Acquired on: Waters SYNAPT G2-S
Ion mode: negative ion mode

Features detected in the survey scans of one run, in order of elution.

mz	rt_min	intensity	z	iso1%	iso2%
288.954	6.07	2.6e2	-	-	-
358.934	6.07	2.6e2	-	-	-
132.927	6.07	2.6e2	-	-	-
314.872	6.07	1.9e2	-	-	-
136.935	6.07	1.8e2	-	-	-
520.865	6.07	1.7e2	-	-	-
166.925	6.09	3.4e2	-	-	-
354.923	6.09	2.8e2	-	-	-
93.035	6.09	2.0e2	-	-	-
480.847	6.09	2.0e2	-	-	-
192.929	6.09	1.6e2	-	-	-
380.919	6.09	1.4e2	-	-	-
525.889	6.09	1.3e2	-	-	-
385.935	6.11	3.3e2	-	-	-
232.914	6.11	3.2e2	-	-	-
238.869	6.11	2.7e2	-	-	-
322.914	6.11	2.0e2	-	-	-
678.795	6.11	2.0e2	-	-	-
692.831	6.11	1.8e2	-	-	-
515.896	6.11	1.8e2	-	-	-
318.950	6.12	2.8e2	-	-	-
330.840	6.12	2.4e2	-	-	-
562.896	6.12	1.8e2	-	-	-
170.944	6.14	4.8e2	-	-	-
602.862	6.14	3.5e2	-	-	-
476.840	6.14	2.1e2	-	-	-
468.854	6.14	2.0e2	-	-	-
350.884	6.14	1.9e2	-	-	-
588.850	6.14	1.9e2	-	-	-
664.836	6.14	1.7e2	-	-	-
630.883	6.14	1.6e2	-	-	-
300.905	6.16	4.3e2	-	-	-
256.909	6.16	3.6e2	-	-	-
385.939	6.16	3.6e2	-	-	-
796.831	6.16	2.4e2	-	-	-
150.938	6.16	2.3e2	-	-	-
280.919	6.16	2.2e2	-	-	-
451.883	6.16	2.0e2	-	-	-
504.862	6.16	1.9e2	-	-	-
522.912	6.16	1.6e2	-	-	-
